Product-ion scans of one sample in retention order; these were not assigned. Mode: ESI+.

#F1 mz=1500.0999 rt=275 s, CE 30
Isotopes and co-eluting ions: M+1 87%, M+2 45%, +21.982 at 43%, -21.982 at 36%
over 33% at m/z 542.4906; 666.4829; 725.5569.
8 to 33% at m/z 86.0965; 146.9818; 304.1996.
up to 8% at m/z 74.0506; 80.6141; 80.6192; 100.6793; 125.5393; 134.3170; 184.0733; 502.5002.

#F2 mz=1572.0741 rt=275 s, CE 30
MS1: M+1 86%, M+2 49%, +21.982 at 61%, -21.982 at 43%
over 33% at m/z 120.9661; 339.2889; 459.2469; 797.5259.
8 to 33% at m/z 121.1020; 304.1874; 304.2281; 712.5349; 906.6630.
up to 8% at m/z 137.8665; 169.1201; 216.9803; 249.7530; 1425.9592.

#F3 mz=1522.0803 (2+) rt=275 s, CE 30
over 33% at m/z 542.4907; 666.4832; 725.5576.
8 to 33% at m/z 86.0963; 146.9816; 304.1983; 819.5073; 1522.0784.
up to 8% at m/z 97.6086; 184.0741; 661.9208; 712.1669; 1012.5390; 2338.4441.

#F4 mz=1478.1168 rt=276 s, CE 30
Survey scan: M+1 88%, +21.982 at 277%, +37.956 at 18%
over 33% at m/z 184.0733.
8 to 33% at m/z 86.0964.
up to 8% at m/z 124.9995; 304.1876; 304.2275; 567.7376; 703.5738; 896.8026.

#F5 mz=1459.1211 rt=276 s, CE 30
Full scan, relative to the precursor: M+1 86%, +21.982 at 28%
over 33% at m/z 184.0733.
8 to 33% at m/z 86.0965; 756.5545.
up to 8% at m/z 71.0730; 98.9842; 104.1070; 125.0000; 703.5746; 939.6241; 1459.1176.

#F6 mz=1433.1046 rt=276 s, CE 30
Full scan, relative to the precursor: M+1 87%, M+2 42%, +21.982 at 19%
over 33% at m/z 184.0734.
8 to 33% at m/z 86.0964.
up to 8% at m/z 71.0730; 104.1069; 124.9999; 198.0894; 703.5744; 730.5392; 913.6031; 1433.1014.

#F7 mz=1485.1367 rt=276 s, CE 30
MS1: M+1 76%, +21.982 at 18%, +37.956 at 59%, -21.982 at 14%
over 33% at m/z 184.0734.
8 to 33% at m/z 86.0964; 782.5701.
up to 8% at m/z 104.1069; 124.9999; 304.2267; 542.4888; 703.5783; 725.5518; 965.6272; 1485.1393.

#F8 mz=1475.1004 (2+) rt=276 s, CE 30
over 33% at m/z 542.4914; 666.4832; 725.5573.
8 to 33% at m/z 86.0965; 146.9816; 184.0730; 304.2035; 543.4924; 667.4857; 726.5634.
up to 8% at m/z 712.1927; 1428.1101; 1429.1082; 1522.0619.

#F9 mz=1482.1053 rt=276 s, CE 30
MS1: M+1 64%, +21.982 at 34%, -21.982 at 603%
over 33% at m/z 86.0966; 146.9818; 542.4904; 543.4932; 666.4786; 667.4882; 725.5570; 726.5633; 778.5384; 779.5355.
8 to 33% at m/z 304.2254; 595.4675; 596.4739; 1482.0894.

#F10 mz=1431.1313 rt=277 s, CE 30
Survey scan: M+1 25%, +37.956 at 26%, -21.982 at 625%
over 33% at m/z 86.0964; 146.9819; 542.4897; 543.4953; 544.4977; 667.4875; 668.4929; 725.5583; 726.5612; 727.5630; 728.5659.
8 to 33% at m/z 184.0736; 666.4807; 1431.1368.

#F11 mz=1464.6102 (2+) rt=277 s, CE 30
over 33% at m/z 184.0734.
8 to 33% at m/z 86.0963; 304.2237; 542.4869; 666.4821; 725.5522.
up to 8% at m/z 146.9814; 185.0774; 267.4379; 543.4919; 547.1274; 667.4851; 726.5644; 1525.2362.

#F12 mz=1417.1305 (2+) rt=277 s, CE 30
over 33% at m/z 184.0734.
8 to 33% at m/z 86.0964; 542.4912; 666.4774; 703.5724; 725.5576.
up to 8% at m/z 104.1070; 146.9821; 198.0890; 304.2182; 543.4958; 667.4813; 712.4009; 726.5558.

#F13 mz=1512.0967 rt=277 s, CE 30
over 33% at m/z 184.0733.
8 to 33% at m/z 86.0965; 756.5530.
up to 8% at m/z 124.9996; 304.2168; 666.4926; 710.9103; 1512.0809.

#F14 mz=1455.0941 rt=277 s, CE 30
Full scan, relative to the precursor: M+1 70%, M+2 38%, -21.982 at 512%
over 33% at m/z 86.0965; 542.4905; 666.4825; 725.5584; 752.5203.
8 to 33% at m/z 146.9819; 184.0733; 543.4938; 569.4555; 667.4856; 726.5628; 778.5300.
up to 8% at m/z 304.1987; 693.4536.

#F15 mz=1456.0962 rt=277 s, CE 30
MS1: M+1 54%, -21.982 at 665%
over 33% at m/z 86.0965; 146.9816; 542.4910; 543.4933; 666.4838; 667.4847; 725.5551; 726.5587.
8 to 33% at m/z 184.0732; 304.2148; 752.5218; 753.5179.
up to 8% at m/z 569.4531; 1456.0870.

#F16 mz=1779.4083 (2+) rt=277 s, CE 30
over 33% at m/z 542.4907; 543.4927; 666.4830; 667.4855; 725.5569; 726.5604.
8 to 33% at m/z 86.0965; 146.9819; 198.0893; 304.2150; 1428.1255; 1429.1237.
up to 8% at m/z 71.0730; 1430.1113.

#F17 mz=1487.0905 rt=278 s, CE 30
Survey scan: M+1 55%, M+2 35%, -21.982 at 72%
over 33% at m/z 184.0733.
8 to 33% at m/z 86.0964.
up to 8% at m/z 124.9999; 185.0769; 304.2080; 542.4896; 543.4956; 725.5599; 730.5386; 731.5349; 756.5522; 757.5471; 783.5678; 1487.0978.

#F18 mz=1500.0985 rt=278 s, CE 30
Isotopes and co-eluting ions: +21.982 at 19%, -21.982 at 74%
over 33% at m/z 184.0736; 542.4911; 666.4825; 725.5582.
8 to 33% at m/z 86.0965; 146.9818; 304.1981.
up to 8% at m/z 102.1888; 102.4411; 304.2386; 309.7825; 513.2684; 713.8362; 1288.1680.

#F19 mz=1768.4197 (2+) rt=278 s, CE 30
over 33% at m/z 184.0734.
8 to 33% at m/z 86.0965; 542.4902; 666.4826; 703.5757; 725.5570.
up to 8% at m/z 304.2231; 543.4921; 667.4810; 726.5600; 1406.1252; 1407.1577; 1428.1062; 1429.1139.

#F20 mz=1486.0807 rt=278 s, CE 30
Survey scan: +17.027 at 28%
over 33% at m/z 184.0734.
8 to 33% at m/z 86.0965.
up to 8% at m/z 125.0000; 185.0766; 304.2092; 542.4901; 666.4801; 703.5707; 704.5759; 725.5563; 730.5367; 756.5529; 782.5618; 783.5754.

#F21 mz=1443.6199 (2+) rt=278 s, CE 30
over 33% at m/z 86.0964; 184.0734.
8 to 33% at m/z 304.1872; 304.2289; 542.4919; 666.4792; 667.4887; 710.8638; 725.5544; 741.5272.
up to 8% at m/z 92.5689; 115.2049; 303.0923; 541.2475.

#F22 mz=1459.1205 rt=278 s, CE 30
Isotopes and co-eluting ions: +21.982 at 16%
over 33% at m/z 184.0733.
8 to 33% at m/z 86.0964.
up to 8% at m/z 71.0730; 98.9841; 104.1070; 124.9998; 703.5749; 756.5535; 939.6241; 1459.1199.

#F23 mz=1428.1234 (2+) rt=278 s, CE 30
over 33% at m/z 542.4903; 666.4827; 725.5565.
8 to 33% at m/z 86.0964; 146.9817; 1428.1221.
up to 8% at m/z 71.0731; 74.0498; 80.6132; 80.6192; 198.0889; 502.4968; 543.4955; 726.5569.

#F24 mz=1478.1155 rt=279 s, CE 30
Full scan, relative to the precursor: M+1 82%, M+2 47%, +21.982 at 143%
over 33% at m/z 184.0729.
8 to 33% at m/z 86.0961; 304.2266.
up to 8% at m/z 408.4134; 698.6467; 710.9289; 802.2705; 1240.2433.

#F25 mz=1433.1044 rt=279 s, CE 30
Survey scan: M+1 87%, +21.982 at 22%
over 33% at m/z 184.0734.
8 to 33% at m/z 86.0965.
up to 8% at m/z 71.0732; 104.1070; 124.9998; 703.5745; 730.5377; 913.6094; 1433.1089.

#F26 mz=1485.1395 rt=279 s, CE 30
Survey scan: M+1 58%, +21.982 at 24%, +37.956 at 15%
over 33% at m/z 184.0734.
8 to 33% at m/z 86.0964.
up to 8% at m/z 104.1069; 124.9998; 304.2244; 542.4933; 666.4805; 703.5767; 725.5568; 726.5660; 782.5673; 1485.1187.

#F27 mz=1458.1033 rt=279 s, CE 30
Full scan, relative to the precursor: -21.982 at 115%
over 33% at m/z 86.0965; 542.4902; 543.4951; 666.4821; 725.5578.
8 to 33% at m/z 146.9817; 184.0734; 304.1963; 544.4957; 667.4821; 726.5672; 727.5593.
up to 8% at m/z 304.2361; 711.9257.

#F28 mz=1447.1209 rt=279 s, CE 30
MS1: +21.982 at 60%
over 33% at m/z 184.0734.
8 to 33% at m/z 86.0965.
up to 8% at m/z 87.9419; 125.0000; 179.1740; 185.0767; 214.9783; 262.7723; 304.2215; 332.3841; 542.4930; 646.1958; 666.4785; 725.5601.

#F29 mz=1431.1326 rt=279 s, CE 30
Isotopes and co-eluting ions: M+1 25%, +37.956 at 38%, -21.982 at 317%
over 33% at m/z 86.0965; 542.4913; 543.4938; 544.4968; 667.4845; 668.4875; 725.5573; 726.5596; 727.5598.
8 to 33% at m/z 146.9816; 184.0737; 304.2234; 666.4799; 728.5657.

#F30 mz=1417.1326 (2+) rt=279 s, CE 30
over 33% at m/z 184.0730.
8 to 33% at m/z 86.0963; 304.2171; 542.4910; 666.4818; 725.5522.
up to 8% at m/z 104.1066; 154.7550; 422.1305; 424.5627; 667.4789; 703.5657; 712.3977; 726.5574.

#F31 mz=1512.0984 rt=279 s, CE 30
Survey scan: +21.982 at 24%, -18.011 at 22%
over 33% at m/z 184.0734.
8 to 33% at m/z 86.0964; 756.5521.
up to 8% at m/z 124.9995; 198.0892; 304.2036; 542.4934; 666.4818; 667.4791; 725.5544; 726.5610; 801.3998; 902.2037; 1512.0864.

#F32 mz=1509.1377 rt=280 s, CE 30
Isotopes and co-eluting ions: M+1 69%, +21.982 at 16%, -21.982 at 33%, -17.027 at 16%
over 33% at m/z 184.0734.
8 to 33% at m/z 86.0965.
up to 8% at m/z 71.0729; 124.9999; 146.9819; 304.1996; 542.4894; 543.4941; 666.4814; 703.5714; 725.5580; 726.5692; 806.5621; 1509.1206.

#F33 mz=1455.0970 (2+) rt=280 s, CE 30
over 33% at m/z 184.0735; 542.4907; 666.4843; 725.5591.
8 to 33% at m/z 86.0962; 146.9818; 198.0883; 304.2152; 569.4547; 711.9496; 726.5526; 752.5203; 1455.0762.
up to 8% at m/z 2793.4702.

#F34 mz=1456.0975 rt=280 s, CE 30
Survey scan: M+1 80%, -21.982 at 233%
over 33% at m/z 86.0963; 146.9815; 304.2175; 542.4907; 543.4897; 666.4795; 725.5598; 726.5605.
8 to 33% at m/z 184.0732; 667.4836; 712.9857; 713.1042; 752.5239; 753.5148.

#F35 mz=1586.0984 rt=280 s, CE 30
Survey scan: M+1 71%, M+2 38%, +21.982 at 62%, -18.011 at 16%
over 33% at m/z 542.4916; 666.4854; 725.5557.
8 to 33% at m/z 86.0964; 146.9817; 184.0740; 304.2212.
up to 8% at m/z 154.1908; 178.8953; 230.4119; 234.7426; 304.1836; 979.6458; 1044.6124.

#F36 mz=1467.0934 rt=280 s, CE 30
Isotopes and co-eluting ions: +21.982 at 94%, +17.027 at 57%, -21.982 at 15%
over 33% at m/z 184.0734.
8 to 33% at m/z 86.0963; 304.2167.
up to 8% at m/z 180.9028; 542.4780; 703.5733; 764.5507; 1071.3115.

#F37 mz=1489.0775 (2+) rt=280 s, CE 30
over 33% at m/z 184.0733; 542.4926; 666.4836; 725.5576.
8 to 33% at m/z 86.0961; 146.9813; 304.2155; 712.0432; 1489.0762.
up to 8% at m/z 71.0089; 286.1510; 383.5017; 680.0706; 2725.5374.

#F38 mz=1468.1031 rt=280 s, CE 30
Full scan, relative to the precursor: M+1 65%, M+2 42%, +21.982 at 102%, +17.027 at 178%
over 33% at m/z 184.0734.
8 to 33% at m/z 86.0962; 304.2039.
up to 8% at m/z 103.9738; 125.0003; 185.0754; 368.7955; 704.5790.

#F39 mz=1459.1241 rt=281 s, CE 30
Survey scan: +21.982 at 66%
over 33% at m/z 184.0733.
8 to 33% at m/z 86.0965.
up to 8% at m/z 124.9999; 285.8255; 304.2044; 344.9871; 703.5729; 756.5490; 979.8693; 1119.0128.

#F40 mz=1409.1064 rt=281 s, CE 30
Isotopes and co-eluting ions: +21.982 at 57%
over 33% at m/z 184.0733.
8 to 33% at m/z 86.0963.
up to 8% at m/z 104.1073; 124.9999; 185.0774; 304.1942; 635.4315; 703.5708; 704.5743; 706.5323; 707.5333; 710.9043; 1041.4165; 1289.3743.

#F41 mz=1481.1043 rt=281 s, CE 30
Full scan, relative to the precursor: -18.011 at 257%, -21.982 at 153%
over 33% at m/z 184.0736; 304.2131; 666.4769; 725.5530; 778.5261.
8 to 33% at m/z 86.0968; 146.9817; 492.0840; 542.4918; 712.0671.

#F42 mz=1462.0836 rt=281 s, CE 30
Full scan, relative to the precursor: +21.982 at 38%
over 33% at m/z 184.0733.
8 to 33% at m/z 86.0964; 706.5391.
up to 8% at m/z 104.1068; 124.9997; 304.2187; 756.5535; 1462.0778.

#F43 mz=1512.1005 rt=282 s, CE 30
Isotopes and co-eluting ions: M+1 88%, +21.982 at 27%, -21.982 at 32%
over 33% at m/z 184.0733.
8 to 33% at m/z 86.0964; 806.5700.
up to 8% at m/z 125.0000; 198.0886; 304.2148; 706.5358; 756.5515; 1512.0986.

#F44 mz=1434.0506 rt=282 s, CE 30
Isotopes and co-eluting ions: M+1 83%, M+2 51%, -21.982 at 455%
over 33% at m/z 146.9817; 728.5186.
8 to 33% at m/z 86.0963; 304.2065; 523.4684; 545.4518; 669.4432; 1434.0312.
up to 8% at m/z 71.0731; 76.8759; 198.0888; 198.2110; 595.0826; 712.0257.

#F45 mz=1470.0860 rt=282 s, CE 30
over 33% at m/z 184.0733.
8 to 33% at m/z 86.0964.
up to 8% at m/z 124.9998; 152.0003; 304.2091; 332.0264; 412.3515; 466.7711; 706.5345; 710.8375; 764.5549; 1470.1005.

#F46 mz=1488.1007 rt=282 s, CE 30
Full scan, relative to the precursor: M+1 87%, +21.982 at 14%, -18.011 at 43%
over 33% at m/z 184.0733.
8 to 33% at m/z 86.0964; 706.5386; 782.5679.
up to 8% at m/z 71.0732; 104.1069; 124.9997; 198.0892; 304.2129; 1488.0964.

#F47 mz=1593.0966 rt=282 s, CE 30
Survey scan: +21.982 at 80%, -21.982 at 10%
over 33% at m/z 184.0734.
8 to 33% at m/z 304.1931; 706.5389.
up to 8% at m/z 70.0613; 70.6536; 78.1869; 80.6350; 86.0962; 150.3118; 304.2327; 713.3174; 738.3802; 959.9365; 992.7822.

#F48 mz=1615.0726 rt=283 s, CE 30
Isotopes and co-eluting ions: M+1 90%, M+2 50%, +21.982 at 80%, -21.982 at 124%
over 33% at m/z 146.9816; 184.0733; 728.5202.
8 to 33% at m/z 86.0964; 304.2271; 523.4722; 545.4518; 669.4409.
up to 8% at m/z 94.8595; 103.4598; 273.5562; 446.8123; 559.5641; 1492.3224.

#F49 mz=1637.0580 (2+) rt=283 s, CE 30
over 33% at m/z 146.9815; 304.2003; 545.4551; 728.5219; 1637.0463.
8 to 33% at m/z 86.0966; 177.5570; 237.6134; 363.3235; 523.4704; 669.4392; 713.9257; 931.5201; 3232.8413.

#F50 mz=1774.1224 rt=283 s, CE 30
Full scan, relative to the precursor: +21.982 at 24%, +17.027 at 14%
over 33% at m/z 339.2892; 627.5347.
8 to 33% at m/z 81.0698; 93.0699; 95.0856; 107.0857; 135.1167; 304.2059.
up to 8% at m/z 79.0543; 91.0540; 97.1014; 109.1008; 121.1013; 627.6528.

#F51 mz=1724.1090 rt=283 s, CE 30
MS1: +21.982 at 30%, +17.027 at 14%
over 33% at m/z 81.0698; 95.0855; 339.2906; 577.5174; 578.5193; 627.5367; 628.5389.
8 to 33% at m/z 71.0855; 83.0853; 97.1010; 107.0854; 109.1011; 304.2277; 652.5303.

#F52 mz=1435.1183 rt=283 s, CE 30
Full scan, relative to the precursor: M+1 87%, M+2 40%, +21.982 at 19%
over 33% at m/z 184.0733.
8 to 33% at m/z 86.0964; 706.5413.
up to 8% at m/z 124.9995; 146.9818; 198.0886; 304.2094; 545.4539; 669.4415; 710.8844; 728.5144; 729.5787; 975.1724; 1435.0980.

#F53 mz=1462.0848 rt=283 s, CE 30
over 33% at m/z 184.0733.
8 to 33% at m/z 86.0964; 706.5386; 756.5541; 1462.0873.
up to 8% at m/z 104.1069; 125.0002; 304.1909; 304.2269; 464.9109; 989.5989.

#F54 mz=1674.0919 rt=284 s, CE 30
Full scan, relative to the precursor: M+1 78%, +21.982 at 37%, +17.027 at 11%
over 33% at m/z 577.5184; 651.5333; 652.5374.
8 to 33% at m/z 81.0700; 95.0857; 304.2108.
up to 8% at m/z 71.0858; 79.0545; 85.1013; 91.0542; 93.0700; 97.1014; 109.1013; 123.1167.

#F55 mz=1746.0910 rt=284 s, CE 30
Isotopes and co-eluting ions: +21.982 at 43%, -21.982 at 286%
over 33% at m/z 283.0190; 909.5451.
8 to 33% at m/z 207.9980; 304.2032; 649.5169; 859.5329.
up to 8% at m/z 95.0853; 120.9662; 203.0528; 265.0102; 577.5226; 627.5316; 674.5158; 858.5190.

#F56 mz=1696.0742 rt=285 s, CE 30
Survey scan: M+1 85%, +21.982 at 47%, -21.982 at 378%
over 33% at m/z 283.0186; 859.5302.
8 to 33% at m/z 207.9985; 304.2146; 577.5183.
up to 8% at m/z 81.0704; 85.1012; 120.9660; 184.0729; 599.5013; 614.9991; 710.8085; 858.5182; 865.9723.

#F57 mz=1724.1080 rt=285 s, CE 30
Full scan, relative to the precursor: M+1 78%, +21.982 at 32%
over 33% at m/z 577.5186; 627.5347; 651.5345; 652.5376.
8 to 33% at m/z 71.0856; 79.0543; 81.0700; 83.0854; 91.0543; 93.0700; 95.0855; 109.1013; 339.2892; 341.3075.

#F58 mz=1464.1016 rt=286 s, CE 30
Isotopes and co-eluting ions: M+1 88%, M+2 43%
over 33% at m/z 184.0732.
8 to 33% at m/z 86.0964; 732.5539.
up to 8% at m/z 124.9999; 304.2010; 1464.0966.

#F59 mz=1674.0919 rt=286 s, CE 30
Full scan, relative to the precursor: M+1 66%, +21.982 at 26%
over 33% at m/z 304.2041; 577.5195; 651.5331; 652.5364.
8 to 33% at m/z 85.1008; 95.0853.
up to 8% at m/z 71.0856; 81.0701; 83.0858; 93.0697; 109.1011; 341.3039; 601.5230; 602.5181.

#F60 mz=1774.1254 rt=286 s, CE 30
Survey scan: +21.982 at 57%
over 33% at m/z 627.5339.
8 to 33% at m/z 341.3047.
up to 8% at m/z 71.0856; 79.0541; 81.0699; 85.1010; 91.0541; 95.0853; 97.1013; 105.0695; 119.0853; 203.1798; 283.0183; 304.1917.

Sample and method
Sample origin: Homo sapiens
MS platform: Thermo Q Exactive HF hybrid Orbitrap
Study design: Human iPSC-derived cardiomyocytes with HADHA mutation or knockout were compared with wild type after fatty acid supplementation. Untargeted lipidomics was used to study fatty acid oxidation defects and cardiolipin remodeling.
Method: reversed phase C18, positive mode
Material: iPSC-derived cardiomyocytes
Treatment: fatty acid supplementation
Genotype: HADHA mutant
Time: 6 days
Mass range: highmz
Study: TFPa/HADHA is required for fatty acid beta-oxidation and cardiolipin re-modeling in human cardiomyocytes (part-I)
